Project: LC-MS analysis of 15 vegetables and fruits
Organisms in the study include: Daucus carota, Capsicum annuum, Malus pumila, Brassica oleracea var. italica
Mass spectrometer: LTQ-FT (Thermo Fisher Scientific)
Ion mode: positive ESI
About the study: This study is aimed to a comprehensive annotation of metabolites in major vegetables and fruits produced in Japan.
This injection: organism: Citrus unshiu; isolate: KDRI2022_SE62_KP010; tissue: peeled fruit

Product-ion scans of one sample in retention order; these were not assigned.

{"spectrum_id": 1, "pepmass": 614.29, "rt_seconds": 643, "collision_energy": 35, "mz_values": [222.93, 225.18, 284.24, 360.43, 384.56, 421.70, 440.61, 444.13, 447.82, 452.36, 453.96, 481.12, 481.78, 509.50, 524.27, 528.32, 529.86, 530.54, 568.12, 596.13], "intensity_values": [2, 3, 9, 14, 7, 5, 2, 2, 6, 2, 2, 2, 3, 3, 13, 7, 24, 12, 100, 7]}

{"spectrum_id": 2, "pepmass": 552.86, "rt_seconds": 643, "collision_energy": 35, "mz_values": [212.82, 223.14, 297.45, 339.33, 360.07, 365.30, 369.11, 381.34, 382.13, 383.09, 385.44, 391.10, 393.12, 405.11, 425.16, 436.93, 454.35, 468.22, 469.20, 492.93, 493.95, 505.86, 507.12, 510.40, 511.67, 517.43, 533.57, 534.67], "intensity_values": [9, 7, 5, 5, 4, 8, 32, 30, 38, 22, 4, 5, 4, 11, 12, 4, 9, 20, 100, 53, 5, 8, 9, 10, 8, 5, 25, 18]}

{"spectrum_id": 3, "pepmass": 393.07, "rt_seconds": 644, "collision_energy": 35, "mz_values": [208.95, 222.97, 306.82, 308.91], "intensity_values": [58, 100, 2, 5]}

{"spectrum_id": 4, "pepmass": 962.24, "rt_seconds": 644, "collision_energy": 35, "mz_values": [382.27, 393.06, 709.87, 800.27, 815.45, 824.02, 827.26, 877.79, 884.99, 919.97], "intensity_values": [88, 47, 18, 64, 100, 36, 83, 40, 12, 25]}

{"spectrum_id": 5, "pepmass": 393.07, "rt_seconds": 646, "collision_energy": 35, "mz_values": [208.98, 222.98, 225.08, 308.95], "intensity_values": [57, 100, 2, 8]}

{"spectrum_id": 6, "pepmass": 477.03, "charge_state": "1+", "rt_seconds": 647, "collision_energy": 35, "mz_values": [393.00], "intensity_values": [100]}

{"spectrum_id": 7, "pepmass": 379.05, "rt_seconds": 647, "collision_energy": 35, "mz_values": [208.95, 211.06, 292.85, 294.88], "intensity_values": [100, 2, 6, 20]}

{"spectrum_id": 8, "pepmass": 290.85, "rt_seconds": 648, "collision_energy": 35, "mz_values": [122.88, 206.82], "intensity_values": [2, 100]}

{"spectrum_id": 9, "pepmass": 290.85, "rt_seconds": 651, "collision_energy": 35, "mz_values": [122.74, 206.77], "intensity_values": [2, 100]}

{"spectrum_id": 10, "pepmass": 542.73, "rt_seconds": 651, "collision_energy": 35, "mz_values": [290.81, 374.63, 458.55], "intensity_values": [13, 6, 100]}

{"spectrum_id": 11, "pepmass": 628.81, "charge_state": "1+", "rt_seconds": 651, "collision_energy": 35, "mz_values": [376.89, 460.67, 542.58, 544.58], "intensity_values": [11, 16, 4, 100]}

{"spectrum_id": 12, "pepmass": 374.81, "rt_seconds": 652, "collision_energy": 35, "mz_values": [207.03, 223.00, 290.78, 307.02, 356.30], "intensity_values": [5, 31, 100, 3, 5]}

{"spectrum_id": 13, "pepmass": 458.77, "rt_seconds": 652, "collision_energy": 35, "mz_values": [206.86, 290.78, 374.21, 374.84], "intensity_values": [11, 100, 4, 24]}

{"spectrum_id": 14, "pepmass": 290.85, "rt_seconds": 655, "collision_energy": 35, "mz_values": [122.85, 206.80], "intensity_values": [2, 100]}

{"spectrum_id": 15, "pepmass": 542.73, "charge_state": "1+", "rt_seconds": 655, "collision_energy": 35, "mz_values": [290.74, 374.66, 458.54], "intensity_values": [12, 7, 100]}

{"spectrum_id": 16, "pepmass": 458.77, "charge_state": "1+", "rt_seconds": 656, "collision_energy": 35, "mz_values": [206.78, 290.75, 374.60], "intensity_values": [13, 100, 26]}

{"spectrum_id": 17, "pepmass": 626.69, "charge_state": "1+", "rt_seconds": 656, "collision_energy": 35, "mz_values": [290.75, 458.57, 542.49], "intensity_values": [2, 17, 100]}

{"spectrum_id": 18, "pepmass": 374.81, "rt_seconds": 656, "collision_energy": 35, "mz_values": [223.07, 290.72], "intensity_values": [2, 100]}

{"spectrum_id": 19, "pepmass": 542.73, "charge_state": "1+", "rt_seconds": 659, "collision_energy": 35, "mz_values": [290.76, 374.75, 458.53], "intensity_values": [13, 7, 100]}

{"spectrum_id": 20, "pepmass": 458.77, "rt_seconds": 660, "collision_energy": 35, "mz_values": [206.73, 290.74, 374.65], "intensity_values": [13, 100, 25]}

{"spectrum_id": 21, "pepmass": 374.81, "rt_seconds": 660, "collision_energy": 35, "mz_values": [290.77], "intensity_values": [100]}

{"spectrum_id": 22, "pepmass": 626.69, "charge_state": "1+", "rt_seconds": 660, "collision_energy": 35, "mz_values": [458.57, 540.85, 541.95, 542.65], "intensity_values": [18, 4, 7, 100]}

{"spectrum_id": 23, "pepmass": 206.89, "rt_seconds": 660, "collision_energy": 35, "mz_values": [122.77], "intensity_values": [100]}

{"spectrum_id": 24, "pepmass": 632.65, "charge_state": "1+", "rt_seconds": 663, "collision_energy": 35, "mz_values": [380.78, 464.63, 548.45], "intensity_values": [8, 30, 100]}

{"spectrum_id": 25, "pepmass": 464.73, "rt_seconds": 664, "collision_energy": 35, "mz_values": [380.70], "intensity_values": [100]}

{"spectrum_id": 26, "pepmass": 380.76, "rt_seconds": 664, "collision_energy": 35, "mz_values": [296.74], "intensity_values": [100]}

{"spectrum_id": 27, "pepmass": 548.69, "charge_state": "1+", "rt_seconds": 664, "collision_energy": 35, "mz_values": [380.72, 464.61], "intensity_values": [24, 100]}

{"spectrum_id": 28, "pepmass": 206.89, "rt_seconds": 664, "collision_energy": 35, "mz_values": [122.78], "intensity_values": [100]}

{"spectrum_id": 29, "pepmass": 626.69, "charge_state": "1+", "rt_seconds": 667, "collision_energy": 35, "mz_values": [290.81, 458.62, 542.49], "intensity_values": [2, 16, 100]}

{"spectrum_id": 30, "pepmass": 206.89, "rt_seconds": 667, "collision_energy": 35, "mz_values": [122.73], "intensity_values": [100]}

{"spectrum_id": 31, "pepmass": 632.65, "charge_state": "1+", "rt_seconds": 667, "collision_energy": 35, "mz_values": [380.79, 464.67, 548.53], "intensity_values": [9, 37, 100]}

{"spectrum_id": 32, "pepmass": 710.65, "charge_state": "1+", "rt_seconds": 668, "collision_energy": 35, "mz_values": [290.88, 374.74, 458.60, 542.04, 542.65, 625.98, 626.59], "intensity_values": [6, 2, 23, 9, 100, 6, 21]}

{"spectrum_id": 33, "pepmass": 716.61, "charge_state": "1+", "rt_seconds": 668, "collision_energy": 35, "mz_values": [464.70, 548.58, 632.48], "intensity_values": [4, 16, 100]}

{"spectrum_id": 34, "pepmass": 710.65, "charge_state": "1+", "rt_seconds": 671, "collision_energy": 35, "mz_values": [290.79, 374.67, 458.60, 542.53, 625.98, 626.63], "intensity_values": [7, 2, 24, 100, 8, 23]}

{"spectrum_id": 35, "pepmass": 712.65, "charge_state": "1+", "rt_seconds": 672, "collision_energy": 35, "mz_values": [290.82, 292.73, 458.57, 459.72, 460.67, 542.48, 543.70, 544.66, 626.46, 627.56, 628.46], "intensity_values": [6, 4, 20, 5, 21, 43, 38, 100, 7, 15, 31]}

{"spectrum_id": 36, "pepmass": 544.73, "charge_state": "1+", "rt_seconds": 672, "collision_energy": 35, "mz_values": [290.74, 292.89, 374.59, 376.56, 458.55, 460.44], "intensity_values": [6, 8, 2, 6, 17, 100]}

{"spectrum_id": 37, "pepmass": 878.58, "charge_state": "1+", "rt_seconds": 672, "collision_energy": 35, "mz_values": [290.57, 542.82, 626.66, 632.93, 694.10, 698.30, 710.35, 792.50, 794.35], "intensity_values": [11, 27, 100, 21, 51, 17, 42, 15, 71]}

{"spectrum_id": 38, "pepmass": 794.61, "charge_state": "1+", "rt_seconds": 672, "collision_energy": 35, "mz_values": [290.76, 458.50, 542.50, 626.33, 710.33], "intensity_values": [4, 20, 100, 42, 68]}

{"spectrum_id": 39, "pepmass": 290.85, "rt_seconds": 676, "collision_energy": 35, "mz_values": [122.78, 206.79], "intensity_values": [2, 100]}

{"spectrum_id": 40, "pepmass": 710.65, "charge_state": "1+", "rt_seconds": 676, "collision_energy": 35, "mz_values": [290.81, 374.70, 458.04, 458.68, 542.50, 604.13, 604.77, 625.85, 626.46], "intensity_values": [6, 2, 2, 21, 100, 2, 2, 6, 21]}

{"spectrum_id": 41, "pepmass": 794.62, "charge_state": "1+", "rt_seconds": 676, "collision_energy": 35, "mz_values": [290.72, 458.69, 542.50, 626.36, 688.39, 710.32], "intensity_values": [5, 20, 100, 46, 4, 67]}

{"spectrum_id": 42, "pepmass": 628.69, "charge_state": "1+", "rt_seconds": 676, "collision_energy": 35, "mz_values": [458.58, 460.59, 522.66, 542.52, 544.48], "intensity_values": [3, 14, 3, 12, 100]}

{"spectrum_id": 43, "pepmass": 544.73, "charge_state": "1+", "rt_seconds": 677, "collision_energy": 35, "mz_values": [290.71, 292.83, 374.65, 376.65, 458.57, 459.93, 460.61], "intensity_values": [8, 9, 3, 5, 24, 31, 100]}

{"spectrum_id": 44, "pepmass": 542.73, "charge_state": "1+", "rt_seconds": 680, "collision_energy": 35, "mz_values": [290.72, 374.70, 458.54], "intensity_values": [13, 7, 100]}

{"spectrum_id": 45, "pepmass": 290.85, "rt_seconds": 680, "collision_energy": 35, "mz_values": [122.88, 206.76], "intensity_values": [3, 100]}

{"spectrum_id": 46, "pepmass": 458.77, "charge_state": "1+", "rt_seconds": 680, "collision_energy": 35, "mz_values": [206.84, 290.70, 374.60, 398.82], "intensity_values": [12, 100, 27, 3]}

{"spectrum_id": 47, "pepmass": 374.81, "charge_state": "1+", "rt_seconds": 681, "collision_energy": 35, "mz_values": [290.70], "intensity_values": [100]}

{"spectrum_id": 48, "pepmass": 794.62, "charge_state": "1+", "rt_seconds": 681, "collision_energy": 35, "mz_values": [290.75, 374.71, 458.66, 542.48, 625.69, 626.39, 709.70, 710.38], "intensity_values": [4, 2, 20, 100, 3, 37, 8, 59]}

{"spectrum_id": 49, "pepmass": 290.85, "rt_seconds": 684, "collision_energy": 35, "mz_values": [122.84, 206.80], "intensity_values": [2, 100]}

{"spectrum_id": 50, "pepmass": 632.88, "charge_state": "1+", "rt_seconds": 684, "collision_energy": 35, "mz_values": [418.89, 420.07, 452.94, 463.02, 464.43, 465.18, 502.72, 546.84, 547.93, 548.92, 586.55], "intensity_values": [4, 4, 2, 15, 10, 16, 4, 24, 42, 100, 14]}

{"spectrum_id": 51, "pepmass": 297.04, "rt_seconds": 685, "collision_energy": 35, "mz_values": [212.85, 251.03], "intensity_values": [100, 6]}
